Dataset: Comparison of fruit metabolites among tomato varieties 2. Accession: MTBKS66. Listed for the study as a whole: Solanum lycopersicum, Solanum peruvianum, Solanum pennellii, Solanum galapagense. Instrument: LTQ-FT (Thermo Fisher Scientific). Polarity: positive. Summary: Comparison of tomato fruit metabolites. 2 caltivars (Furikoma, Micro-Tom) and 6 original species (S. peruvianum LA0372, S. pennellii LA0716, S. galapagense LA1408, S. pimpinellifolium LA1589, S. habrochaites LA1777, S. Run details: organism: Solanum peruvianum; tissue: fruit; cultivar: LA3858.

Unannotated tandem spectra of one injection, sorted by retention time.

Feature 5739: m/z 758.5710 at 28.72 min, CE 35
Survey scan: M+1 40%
	281.279 (53)
	326.957 (49)
	340.990 (37)
	478.538 (43)
	502.117 (41)
	548.077 (36)
	596.487 (56)
	640.036 (33)
	668.314 (70)
	690.946 (71)
	693.144 (61)
	697.984 (100)
	704.375 (43)
	746.421 (69)

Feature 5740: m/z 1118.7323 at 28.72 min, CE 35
	392.045 (45)
	776.769 (30)
	858.493 (14)
	958.028 (38)
	997.770 (67)
	1000.957 (33)
	1030.251 (22)
	1073.105 (20)
	1074.020 (8)
	1100.505 (100)

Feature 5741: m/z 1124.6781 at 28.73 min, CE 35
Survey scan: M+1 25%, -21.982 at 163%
	864.398 (2)
	899.562 (1)
	949.499 (2)
	994.507 (2)
	995.533 (7)
	1038.578 (5)
	1062.712 (2)
	1065.760 (29)
	1066.645 (100)
	1067.620 (3)
	1096.536 (4)
	1106.509 (34)

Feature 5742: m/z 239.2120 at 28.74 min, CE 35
	111.045 (26)
	133.037 (100)
	136.135 (67)
	167.035 (47)
	169.052 (31)
	171.072 (38)
	177.172 (40)
	183.174 (69)
	195.195 (65)
	202.103 (85)
	203.241 (74)
	208.861 (22)
	218.772 (33)
	222.161 (47)

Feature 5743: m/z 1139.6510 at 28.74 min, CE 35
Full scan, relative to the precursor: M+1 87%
	1010.446 (4)
	1053.561 (3)
	1081.569 (100)
	1082.608 (3)
	1111.565 (2)
	1121.586 (38)

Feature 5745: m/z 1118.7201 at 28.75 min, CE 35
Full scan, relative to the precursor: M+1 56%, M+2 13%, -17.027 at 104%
	363.224 (67)
	610.376 (23)
	682.568 (24)
	956.661 (100)
	988.078 (17)
	989.199 (29)
	1090.579 (74)
	1100.621 (24)

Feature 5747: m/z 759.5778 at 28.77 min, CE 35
	249.242 (41)
	281.264 (26)
	387.006 (39)
	436.975 (36)
	478.449 (42)
	502.526 (58)
	503.694 (37)
	518.156 (50)
	520.260 (50)
	574.376 (74)
	585.226 (30)
	587.438 (100)
	677.886 (93)
	696.581 (31)

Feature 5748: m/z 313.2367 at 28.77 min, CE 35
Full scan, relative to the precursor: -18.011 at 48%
	176.956 (8)
	204.960 (14)
	210.039 (11)
	212.099 (9)
	247.128 (46)
	248.070 (27)
	249.047 (26)
	269.892 (13)
	271.017 (37)
	272.089 (13)
	277.065 (8)
	284.965 (100)
	286.138 (22)
	295.285 (82)

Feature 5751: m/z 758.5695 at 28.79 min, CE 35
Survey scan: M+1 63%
	281.285 (16)
	447.995 (10)
	454.092 (20)
	467.299 (29)
	478.434 (27)
	502.392 (100)
	520.330 (30)
	553.093 (13)
	585.217 (9)
	592.671 (22)
	593.621 (9)
	596.071 (19)
	641.458 (19)
	740.516 (15)

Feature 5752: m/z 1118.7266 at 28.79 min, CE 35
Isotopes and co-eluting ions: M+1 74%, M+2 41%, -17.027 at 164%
	485.389 (29)
	502.021 (95)
	763.356 (60)
	1072.779 (58)
	1081.812 (16)
	1096.217 (100)

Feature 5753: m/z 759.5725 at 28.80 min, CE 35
	281.278 (34)
	429.337 (19)
	434.108 (22)
	489.960 (20)
	502.211 (17)
	503.692 (21)
	520.076 (22)
	574.494 (38)
	587.479 (47)
	607.568 (61)
	621.503 (26)
	715.560 (35)
	736.352 (39)
	741.241 (100)

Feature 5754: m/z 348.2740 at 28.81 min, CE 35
	109.136 (8)
	155.090 (30)
	165.154 (5)
	173.003 (100)
	190.086 (5)
	212.239 (7)
	212.928 (15)
	258.174 (4)
	267.325 (8)
	295.123 (44)
	313.227 (28)
	325.996 (4)
	330.191 (15)
	331.266 (4)

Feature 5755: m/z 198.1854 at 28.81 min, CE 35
	69.055 (53)
	79.040 (23)
	81.072 (54)
	83.064 (100)
	85.121 (8)
	95.086 (53)
	121.132 (54)
	125.060 (22)
	128.089 (25)
	139.142 (7)
	142.157 (8)
	156.110 (18)
	180.220 (19)
	181.184 (7)

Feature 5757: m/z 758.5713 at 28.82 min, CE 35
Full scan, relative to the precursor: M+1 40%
	249.303 (23)
	474.163 (18)
	496.508 (17)
	500.890 (43)
	502.434 (100)
	516.492 (19)
	575.428 (38)
	581.292 (28)
	596.316 (20)
	641.973 (24)
	701.491 (30)
	714.329 (30)
	730.443 (19)
	740.188 (41)

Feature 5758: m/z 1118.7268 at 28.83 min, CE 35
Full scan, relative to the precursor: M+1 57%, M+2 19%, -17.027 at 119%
	435.916 (100)
	588.971 (48)
	664.436 (46)
	997.320 (36)
	1003.619 (15)
	1100.357 (20)

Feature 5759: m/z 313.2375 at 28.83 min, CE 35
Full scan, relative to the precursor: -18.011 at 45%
	204.217 (13)
	204.927 (18)
	206.124 (9)
	207.088 (12)
	211.181 (10)
	247.164 (59)
	248.047 (46)
	249.111 (25)
	269.895 (13)
	270.879 (42)
	284.249 (12)
	285.051 (100)
	286.059 (23)
	295.201 (70)

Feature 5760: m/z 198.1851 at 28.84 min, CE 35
	69.103 (54)
	81.063 (41)
	83.104 (100)
	85.090 (8)
	86.115 (22)
	97.083 (80)
	107.148 (49)
	109.111 (13)
	111.146 (50)
	124.144 (11)
	125.116 (19)
	139.017 (11)
	156.178 (12)
	180.215 (11)

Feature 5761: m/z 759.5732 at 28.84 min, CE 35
	331.077 (30)
	341.695 (27)
	468.481 (28)
	497.484 (36)
	503.598 (100)
	574.582 (51)
	629.888 (25)
	677.387 (61)
	691.685 (59)
	708.300 (54)
	710.165 (59)
	729.708 (44)
	737.643 (25)
	741.294 (53)

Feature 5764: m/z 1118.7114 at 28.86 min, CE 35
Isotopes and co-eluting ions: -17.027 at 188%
	382.026 (51)
	512.306 (40)
	682.428 (100)
	795.541 (41)
	920.197 (12)
	956.642 (16)
	994.703 (34)
	1086.730 (94)
	1098.906 (39)

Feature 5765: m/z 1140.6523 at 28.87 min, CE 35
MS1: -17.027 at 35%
	915.410 (2)
	1011.513 (4)
	1054.700 (3)
	1081.974 (25)
	1082.605 (100)
	1083.622 (4)
	1112.480 (3)
	1122.573 (47)
	1123.561 (1)

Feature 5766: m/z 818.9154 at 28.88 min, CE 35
	472.236 (9)
	665.726 (9)
	666.413 (7)
	679.798 (30)
	680.414 (26)
	722.318 (7)
	736.258 (35)
	736.956 (34)
	744.519 (14)
	777.786 (32)
	778.535 (17)
	786.570 (100)
	787.457 (13)
	801.334 (20)

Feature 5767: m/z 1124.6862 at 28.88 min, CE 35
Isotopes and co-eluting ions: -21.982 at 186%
	864.614 (3)
	899.429 (1)
	949.773 (1)
	995.476 (9)
	1038.750 (3)
	1062.670 (2)
	1065.832 (12)
	1066.611 (100)
	1067.533 (4)
	1096.663 (5)
	1106.593 (26)
	1107.825 (1)

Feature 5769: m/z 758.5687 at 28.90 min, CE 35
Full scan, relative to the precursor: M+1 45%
	220.893 (17)
	267.104 (17)
	281.186 (58)
	341.005 (19)
	355.213 (17)
	429.025 (25)
	478.211 (29)
	496.103 (65)
	502.414 (100)
	575.422 (17)
	626.468 (24)
	627.376 (34)
	629.157 (36)
	721.940 (19)

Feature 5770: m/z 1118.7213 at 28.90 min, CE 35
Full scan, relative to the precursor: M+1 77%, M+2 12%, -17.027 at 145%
	484.922 (97)
	795.062 (83)
	897.256 (75)
	956.870 (37)
	1038.694 (45)
	1101.362 (100)

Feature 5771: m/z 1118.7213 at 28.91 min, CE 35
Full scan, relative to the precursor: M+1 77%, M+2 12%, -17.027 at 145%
	1019.053 (100)

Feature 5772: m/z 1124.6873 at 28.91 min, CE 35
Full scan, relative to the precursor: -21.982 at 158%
	864.559 (2)
	949.594 (2)
	994.515 (3)
	995.575 (7)
	1037.600 (2)
	1038.636 (3)
	1062.647 (2)
	1065.564 (33)
	1066.582 (100)
	1067.498 (5)
	1096.599 (3)
	1105.654 (7)
	1106.636 (25)
	1107.533 (2)

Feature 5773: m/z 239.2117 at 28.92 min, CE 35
	132.925 (42)
	134.925 (16)
	151.056 (32)
	153.105 (28)
	168.108 (26)
	171.146 (20)
	181.175 (25)
	183.055 (56)
	197.243 (39)
	203.022 (59)
	203.935 (33)
	207.919 (16)
	221.237 (100)
	222.928 (31)

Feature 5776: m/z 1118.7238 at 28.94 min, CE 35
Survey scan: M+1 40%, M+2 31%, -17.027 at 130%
	852.649 (10)
	956.542 (30)
	1032.161 (16)
	1085.962 (100)

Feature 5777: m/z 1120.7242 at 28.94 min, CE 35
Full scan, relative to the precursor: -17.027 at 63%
	565.763 (19)
	654.555 (8)
	742.279 (10)
	778.245 (54)
	778.896 (6)
	834.091 (8)
	877.872 (43)
	889.606 (8)
	964.643 (8)
	989.914 (100)
	994.388 (6)
	1042.148 (20)
	1079.407 (9)
	1102.566 (31)

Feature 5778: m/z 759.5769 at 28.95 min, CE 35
	439.034 (30)
	464.444 (28)
	478.458 (100)
	501.125 (25)
	502.536 (80)
	524.794 (23)
	587.258 (60)
	597.249 (78)
	612.438 (39)
	630.398 (23)
	645.601 (30)
	663.399 (57)
	742.274 (31)
	743.388 (25)

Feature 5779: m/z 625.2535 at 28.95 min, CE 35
	231.225 (2)
	325.133 (19)
	338.212 (3)
	351.267 (3)
	381.165 (11)
	395.340 (9)
	413.183 (51)
	415.285 (14)
	448.277 (5)
	462.115 (100)
	488.107 (4)
	593.290 (9)
	607.292 (64)
	608.314 (4)

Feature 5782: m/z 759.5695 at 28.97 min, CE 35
	325.180 (29)
	329.943 (52)
	369.278 (42)
	479.336 (50)
	496.428 (54)
	497.472 (41)
	520.366 (27)
	530.135 (57)
	606.931 (32)
	616.067 (42)
	661.366 (29)
	706.198 (100)
	724.243 (40)
	741.864 (49)

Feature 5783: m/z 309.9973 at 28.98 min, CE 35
	175.143 (3)
	177.032 (5)
	202.018 (8)
	204.023 (18)
	208.159 (4)
	209.143 (6)
	211.163 (3)
	225.037 (3)
	240.010 (3)
	244.084 (24)
	246.067 (49)
	247.115 (6)
	267.938 (38)
	282.030 (100)

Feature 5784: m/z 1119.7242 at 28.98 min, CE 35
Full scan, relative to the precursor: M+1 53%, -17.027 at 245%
	485.047 (7)
	630.368 (22)
	665.195 (5)
	777.256 (19)
	796.342 (31)
	817.376 (42)
	918.089 (24)
	941.595 (100)
	1039.760 (15)
	1059.696 (17)
	1102.236 (62)

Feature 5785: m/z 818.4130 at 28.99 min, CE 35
	472.090 (14)
	571.286 (7)
	642.426 (7)
	665.772 (13)
	666.472 (5)
	680.001 (60)
	688.298 (9)
	722.388 (11)
	736.466 (73)
	744.466 (19)
	778.018 (56)
	786.582 (100)
	801.175 (31)
	808.258 (6)

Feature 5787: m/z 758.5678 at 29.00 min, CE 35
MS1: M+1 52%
	379.828 (46)
	410.970 (21)
	424.403 (21)
	457.907 (41)
	478.710 (35)
	496.403 (100)
	502.143 (56)
	573.573 (26)
	575.359 (59)
	604.206 (20)
	607.857 (26)
	629.106 (49)
	692.380 (20)
	699.164 (41)

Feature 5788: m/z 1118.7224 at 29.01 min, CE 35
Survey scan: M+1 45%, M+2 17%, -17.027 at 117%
	372.378 (26)
	479.214 (45)
	664.450 (84)
	707.433 (41)
	767.648 (36)
	794.521 (59)
	797.289 (25)
	827.080 (58)
	986.439 (30)
	1058.539 (52)
	1100.295 (100)

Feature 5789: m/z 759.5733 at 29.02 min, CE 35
	282.284 (35)
	299.749 (28)
	369.136 (27)
	443.098 (20)
	462.027 (18)
	502.244 (100)
	526.301 (17)
	547.464 (40)
	554.399 (15)
	599.351 (18)
	607.302 (34)
	651.228 (23)
	740.893 (85)
	741.659 (42)

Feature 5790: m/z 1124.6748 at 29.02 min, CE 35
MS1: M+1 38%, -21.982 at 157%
	863.810 (2)
	864.607 (1)
	899.534 (1)
	912.532 (1)
	967.646 (1)
	994.601 (1)
	995.585 (7)
	1038.629 (4)
	1062.736 (1)
	1065.749 (16)
	1066.620 (100)
	1067.662 (4)
	1096.684 (4)
	1106.630 (29)

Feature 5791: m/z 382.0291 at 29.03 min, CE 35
	313.944 (100)

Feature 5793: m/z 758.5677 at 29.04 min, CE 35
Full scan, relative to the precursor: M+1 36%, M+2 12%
	281.277 (59)
	334.374 (40)
	341.023 (32)
	478.460 (100)
	480.333 (31)
	496.496 (29)
	502.313 (95)
	548.144 (36)
	596.308 (50)
	627.002 (29)
	639.510 (42)
	739.219 (29)
	740.483 (43)
	741.140 (30)

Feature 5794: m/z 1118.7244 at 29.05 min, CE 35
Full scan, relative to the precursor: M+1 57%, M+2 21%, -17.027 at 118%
	657.857 (68)
	874.298 (26)
	909.661 (17)
	955.255 (100)
	957.717 (36)
	1086.401 (86)

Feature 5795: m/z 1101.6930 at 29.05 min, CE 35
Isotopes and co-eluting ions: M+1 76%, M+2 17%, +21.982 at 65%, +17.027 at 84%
	339.249 (7)
	485.281 (24)
	486.368 (17)
	607.345 (9)
	608.302 (8)
	647.286 (18)
	648.343 (32)
	665.338 (57)
	666.337 (100)
	892.385 (9)
	971.413 (8)
	1044.370 (32)
	1074.626 (6)
	1084.527 (47)

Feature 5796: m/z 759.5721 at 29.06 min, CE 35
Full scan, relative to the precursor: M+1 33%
	395.244 (71)
	478.371 (39)
	484.220 (51)
	503.581 (65)
	521.402 (76)
	548.223 (36)
	574.314 (56)
	576.328 (45)
	669.814 (96)
	679.925 (45)
	686.017 (100)
	707.106 (48)
	712.971 (61)
	728.774 (35)

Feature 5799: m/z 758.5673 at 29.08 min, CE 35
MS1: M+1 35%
	249.001 (22)
	281.096 (32)
	398.241 (34)
	407.427 (23)
	478.335 (18)
	496.410 (82)
	502.515 (100)
	553.867 (40)
	573.382 (36)
	575.472 (24)
	596.390 (26)
	715.660 (19)
	742.008 (26)
	747.245 (26)

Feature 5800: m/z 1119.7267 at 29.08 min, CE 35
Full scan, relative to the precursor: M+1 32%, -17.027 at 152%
	598.231 (35)
	793.974 (82)
	795.227 (30)
	944.088 (48)
	957.363 (49)
	973.230 (100)

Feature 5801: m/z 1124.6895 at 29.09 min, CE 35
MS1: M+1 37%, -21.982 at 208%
	864.419 (2)
	899.551 (1)
	995.432 (6)
	1038.626 (3)
	1062.752 (2)
	1066.547 (100)
	1067.685 (4)
	1096.629 (3)
	1106.566 (23)

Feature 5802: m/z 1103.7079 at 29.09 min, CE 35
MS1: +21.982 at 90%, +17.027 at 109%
	485.237 (15)
	486.245 (20)
	487.249 (11)
	647.982 (19)
	648.710 (20)
	649.363 (20)
	665.261 (39)
	666.284 (100)
	667.220 (62)
	893.792 (12)
	972.431 (12)
	990.477 (9)
	1045.404 (24)
	1085.530 (52)

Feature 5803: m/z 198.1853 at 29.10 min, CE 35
	67.050 (15)
	79.063 (19)
	81.091 (56)
	83.075 (100)
	86.074 (24)
	93.093 (53)
	95.085 (50)
	100.110 (31)
	107.084 (43)
	111.062 (35)
	114.014 (33)
	121.116 (42)
	125.138 (25)
	180.142 (17)

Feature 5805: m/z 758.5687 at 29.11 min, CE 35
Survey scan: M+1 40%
	286.275 (66)
	355.229 (41)
	467.459 (53)
	478.391 (50)
	495.734 (56)
	496.399 (90)
	502.448 (73)
	520.226 (76)
	522.072 (52)
	630.079 (80)
	648.499 (43)
	687.461 (42)
	705.997 (100)
	740.260 (50)

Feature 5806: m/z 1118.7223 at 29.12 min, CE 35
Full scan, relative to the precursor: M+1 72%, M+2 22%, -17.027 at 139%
	664.676 (33)
	791.516 (90)
	955.382 (87)
	990.094 (100)
	1100.996 (38)

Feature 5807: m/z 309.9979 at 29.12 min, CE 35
	174.915 (3)
	177.070 (5)
	202.009 (11)
	203.971 (18)
	208.134 (5)
	209.098 (6)
	211.047 (4)
	225.026 (2)
	244.066 (26)
	245.131 (4)
	246.060 (53)
	247.132 (8)
	267.979 (41)
	281.992 (100)

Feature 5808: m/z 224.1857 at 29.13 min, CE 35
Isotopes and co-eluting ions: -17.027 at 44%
	159.171 (7)
	160.971 (8)
	162.037 (3)
	168.112 (5)
	180.002 (4)
	182.861 (18)
	187.137 (4)
	188.000 (4)
	189.148 (5)
	193.119 (6)
	196.111 (10)
	197.061 (9)
	207.124 (100)
	208.149 (42)

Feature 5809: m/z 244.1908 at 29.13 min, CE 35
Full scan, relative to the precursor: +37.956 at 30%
	226.174 (100)

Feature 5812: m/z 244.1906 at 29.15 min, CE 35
	226.173 (100)

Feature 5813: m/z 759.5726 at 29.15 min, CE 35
	284.096 (30)
	300.127 (40)
	310.056 (24)
	328.027 (57)
	333.279 (28)
	441.931 (27)
	451.075 (46)
	478.029 (34)
	496.232 (63)
	503.400 (100)
	559.243 (54)
	583.595 (26)
	677.511 (33)
	709.993 (61)

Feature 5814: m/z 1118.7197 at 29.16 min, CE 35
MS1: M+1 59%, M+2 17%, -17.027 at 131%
	357.405 (31)
	456.447 (38)
	558.247 (28)
	645.281 (50)
	647.453 (88)
	681.233 (31)
	682.333 (14)
	775.097 (57)
	795.312 (25)
	982.556 (20)
	988.007 (21)
	1024.928 (100)
	1100.815 (43)

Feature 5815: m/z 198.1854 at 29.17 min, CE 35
	69.031 (51)
	71.074 (16)
	72.105 (15)
	79.100 (18)
	81.047 (44)
	83.042 (100)
	93.113 (43)
	95.116 (47)
	100.106 (36)
	107.118 (58)
	125.167 (17)
	128.160 (32)
	156.192 (17)
	181.212 (23)

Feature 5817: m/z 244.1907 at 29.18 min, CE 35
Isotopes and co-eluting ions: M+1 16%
	226.167 (100)

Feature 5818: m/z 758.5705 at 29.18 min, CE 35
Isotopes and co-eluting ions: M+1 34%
	278.208 (9)
	281.148 (10)
	354.977 (14)
	398.952 (8)
	428.954 (16)
	478.227 (17)
	496.516 (35)
	502.398 (100)
	558.855 (10)
	575.476 (13)
	587.441 (21)
	596.233 (25)
	722.333 (16)
	740.319 (42)

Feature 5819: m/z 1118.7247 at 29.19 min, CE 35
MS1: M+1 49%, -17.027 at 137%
	569.206 (38)
	666.171 (24)
	681.672 (41)
	767.965 (75)
	778.203 (32)
	794.685 (53)
	795.633 (55)
	827.414 (24)
	914.537 (81)
	920.675 (100)
	957.141 (18)
	978.170 (62)
	1100.318 (54)
	1101.274 (19)

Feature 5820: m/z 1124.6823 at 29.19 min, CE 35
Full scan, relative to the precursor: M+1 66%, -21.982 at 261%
	864.565 (1)
	899.421 (1)
	949.693 (1)
	995.552 (8)
	1038.630 (4)
	1062.678 (1)
	1066.564 (100)
	1067.654 (3)
	1096.129 (1)
	1096.770 (4)
	1106.545 (25)

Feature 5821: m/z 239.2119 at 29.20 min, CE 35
	97.084 (14)
	111.093 (12)
	151.019 (10)
	153.895 (12)
	167.045 (8)
	184.208 (11)
	194.219 (12)
	195.207 (15)
	202.896 (32)
	207.115 (10)
	208.156 (9)
	211.262 (19)
	221.238 (100)
	230.126 (30)

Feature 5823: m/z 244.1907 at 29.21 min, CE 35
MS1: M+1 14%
	226.182 (100)

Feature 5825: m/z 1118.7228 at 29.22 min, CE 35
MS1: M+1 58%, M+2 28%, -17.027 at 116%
	339.180 (65)
	490.347 (31)
	536.376 (21)
	671.392 (39)
	777.495 (42)
	787.294 (13)
	842.513 (55)
	956.488 (46)
	1057.834 (31)
	1059.970 (46)
	1099.151 (25)
	1100.424 (100)

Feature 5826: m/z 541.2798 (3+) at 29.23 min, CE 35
	404.845 (1)
	456.261 (2)
	474.843 (1)
	491.336 (14)
	497.702 (4)
	509.710 (10)
	525.670 (5)
	582.623 (2)
	626.355 (2)
	680.084 (6)
	736.500 (100)
	737.513 (1)
	808.485 (1)
	1221.479 (1)

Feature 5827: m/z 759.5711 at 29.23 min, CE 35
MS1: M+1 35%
	281.075 (36)
	428.991 (37)
	429.899 (30)
	478.159 (41)
	496.471 (40)
	502.703 (100)
	503.395 (47)
	545.103 (37)
	553.431 (50)
	571.548 (33)
	583.584 (34)
	597.338 (29)
	718.210 (33)
	726.866 (54)

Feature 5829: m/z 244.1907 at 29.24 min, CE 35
	226.199 (100)

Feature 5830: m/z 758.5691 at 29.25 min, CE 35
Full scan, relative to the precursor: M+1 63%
	285.040 (10)
	478.278 (32)
	496.434 (11)
	502.336 (100)
	514.847 (17)
	520.526 (11)
	575.930 (9)
	586.626 (10)
	596.262 (32)
	711.917 (10)
	722.243 (8)
	726.261 (16)
	727.427 (7)
	740.238 (52)

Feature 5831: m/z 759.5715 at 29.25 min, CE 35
	281.115 (100)
	421.076 (26)
	423.177 (18)
	448.443 (36)
	502.361 (16)
	520.258 (50)
	574.875 (47)
	576.712 (47)
	597.052 (30)
	624.559 (31)
	658.533 (32)
	710.065 (50)
	741.348 (27)
	742.001 (17)

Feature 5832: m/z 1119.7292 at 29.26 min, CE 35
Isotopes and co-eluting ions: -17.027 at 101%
	677.130 (32)
	683.585 (56)
	844.843 (100)
	989.475 (15)
	1075.772 (43)
	1101.206 (58)

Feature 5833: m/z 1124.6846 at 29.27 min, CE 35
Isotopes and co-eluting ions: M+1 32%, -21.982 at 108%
	864.477 (2)
	898.759 (2)
	899.600 (2)
	949.391 (2)
	994.692 (3)
	995.681 (7)
	1038.605 (4)
	1062.758 (2)
	1065.775 (35)
	1066.626 (100)
	1067.597 (5)
	1096.702 (4)
	1105.808 (7)
	1106.646 (26)

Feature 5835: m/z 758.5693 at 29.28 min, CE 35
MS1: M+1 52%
	281.132 (26)
	496.357 (100)
	502.335 (89)
	520.486 (19)
	573.434 (27)
	581.275 (20)
	584.140 (21)
	596.654 (43)
	644.208 (40)
	676.647 (35)
	691.279 (25)
	730.348 (26)
	739.726 (28)
	741.589 (18)

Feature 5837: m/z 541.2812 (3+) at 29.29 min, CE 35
	404.855 (1)
	456.151 (1)
	482.055 (2)
	483.892 (1)
	491.359 (12)
	497.932 (4)
	509.725 (9)
	525.572 (5)
	582.665 (2)
	626.384 (2)
	679.790 (3)
	680.415 (1)
	736.520 (100)
	737.386 (3)

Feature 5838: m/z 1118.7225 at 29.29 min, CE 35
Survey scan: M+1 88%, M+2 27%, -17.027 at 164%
	681.537 (10)
	744.572 (17)
	860.460 (22)
	945.425 (58)
	950.464 (18)
	956.229 (18)
	986.352 (81)
	1021.285 (21)
	1058.946 (49)
	1059.662 (39)
	1080.457 (100)

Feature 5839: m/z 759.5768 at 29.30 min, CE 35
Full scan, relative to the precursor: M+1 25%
	265.088 (28)
	318.972 (19)
	416.995 (29)
	422.914 (100)
	479.468 (79)
	496.302 (48)
	497.560 (44)
	502.978 (32)
	583.088 (65)
	587.549 (31)
	597.512 (17)
	607.528 (68)
	655.166 (50)
	719.466 (26)

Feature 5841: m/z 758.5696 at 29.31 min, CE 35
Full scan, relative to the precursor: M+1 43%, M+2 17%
	281.157 (34)
	300.198 (11)
	341.221 (18)
	399.156 (10)
	441.283 (6)
	478.232 (100)
	496.032 (21)
	502.425 (56)
	573.240 (20)
	575.599 (13)
	617.788 (6)
	660.076 (7)
	726.668 (8)
	740.203 (70)

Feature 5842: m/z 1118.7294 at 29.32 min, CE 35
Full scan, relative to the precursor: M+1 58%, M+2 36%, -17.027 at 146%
	356.309 (15)
	663.173 (94)
	1014.585 (97)
	1033.524 (25)
	1055.862 (64)
	1058.473 (22)
	1062.831 (33)
	1090.650 (100)
	1100.354 (76)

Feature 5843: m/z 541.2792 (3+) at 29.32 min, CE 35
	404.947 (1)
	453.732 (1)
	456.267 (1)
	482.011 (2)
	491.304 (12)
	497.692 (3)
	509.711 (9)
	525.657 (5)
	529.078 (1)
	582.650 (1)
	626.367 (1)
	680.071 (6)
	736.552 (100)
	808.377 (1)

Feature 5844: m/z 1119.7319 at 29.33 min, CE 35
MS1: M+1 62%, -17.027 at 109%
	682.473 (100)
	813.668 (15)
	856.632 (70)
	940.519 (54)
	1049.044 (45)
	1088.114 (79)
	1090.715 (95)
	1101.529 (89)

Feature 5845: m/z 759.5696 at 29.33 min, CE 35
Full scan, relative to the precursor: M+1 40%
	282.008 (31)
	327.126 (47)
	341.274 (36)
	445.136 (100)
	502.342 (52)
	503.271 (37)
	567.011 (32)
	579.625 (32)
	585.278 (58)
	608.455 (52)
	718.357 (65)
	723.005 (32)
	741.163 (100)
	742.599 (40)

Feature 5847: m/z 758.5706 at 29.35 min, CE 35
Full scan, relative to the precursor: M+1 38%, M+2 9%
	280.908 (34)
	429.035 (18)
	464.432 (35)
	478.531 (85)
	496.526 (72)
	502.361 (100)
	502.977 (21)
	519.388 (25)
	535.168 (31)
	573.411 (16)
	574.195 (27)
	660.241 (31)
	664.222 (18)
	677.288 (24)

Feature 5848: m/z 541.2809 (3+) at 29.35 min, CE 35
	456.383 (1)
	481.979 (2)
	483.905 (1)
	491.294 (12)
	497.772 (3)
	509.661 (8)
	525.133 (1)
	525.735 (4)
	582.850 (2)
	626.286 (1)
	679.746 (3)
	680.347 (3)
	736.490 (100)
	737.490 (1)

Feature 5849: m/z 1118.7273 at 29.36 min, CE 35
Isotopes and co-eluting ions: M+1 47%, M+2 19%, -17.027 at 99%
	330.332 (29)
	608.509 (39)
	648.408 (78)
	809.436 (49)
	1032.039 (100)
	1058.621 (46)

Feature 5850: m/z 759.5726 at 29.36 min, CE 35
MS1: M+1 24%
	266.957 (24)
	281.101 (56)
	502.654 (50)
	503.378 (27)
	520.549 (43)
	551.341 (23)
	576.339 (51)
	585.479 (23)
	619.237 (32)
	651.865 (38)
	677.789 (100)
	700.895 (70)
	713.442 (21)
	741.119 (26)

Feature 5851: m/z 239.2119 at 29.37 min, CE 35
	89.079 (5)
	123.091 (5)
	133.134 (40)
	138.970 (9)
	143.175 (4)
	150.983 (14)
	169.184 (6)
	198.135 (21)
	202.010 (5)
	208.158 (8)
	216.229 (4)
	221.078 (100)
	222.253 (11)
	225.151 (6)

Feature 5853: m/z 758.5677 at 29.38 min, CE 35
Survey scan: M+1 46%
	281.166 (63)
	428.952 (21)
	443.081 (16)
	496.339 (100)
	500.425 (13)
	502.374 (79)
	554.388 (58)
	573.831 (18)
	575.855 (16)
	593.287 (24)
	596.537 (15)
	599.621 (13)
	740.101 (83)
	741.314 (28)

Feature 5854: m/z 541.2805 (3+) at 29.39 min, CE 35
	456.328 (2)
	474.739 (2)
	482.270 (2)
	491.384 (20)
	498.024 (7)
	509.676 (12)
	525.684 (11)
	529.403 (2)
	626.253 (3)
	679.838 (5)
	680.508 (3)
	736.259 (100)
	736.909 (64)
	808.398 (2)

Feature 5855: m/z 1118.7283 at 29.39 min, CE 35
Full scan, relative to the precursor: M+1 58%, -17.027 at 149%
	674.927 (9)
	794.339 (81)
	917.964 (100)
	1060.640 (27)
	1100.394 (37)

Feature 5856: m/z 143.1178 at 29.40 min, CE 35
	68.939 (2)
	82.984 (2)
	97.098 (12)
	99.055 (3)
	101.932 (17)
	107.137 (3)
	115.065 (2)
	120.042 (2)
	125.028 (100)
	134.120 (3)

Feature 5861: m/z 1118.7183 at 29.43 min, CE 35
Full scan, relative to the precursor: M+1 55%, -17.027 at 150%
	502.564 (83)
	559.443 (33)
	663.549 (51)
	666.107 (80)
	739.889 (54)
	794.483 (39)
	889.886 (37)
	1012.558 (46)
	1020.639 (47)
	1030.448 (44)
	1058.590 (100)
	1082.541 (95)
	1100.492 (97)
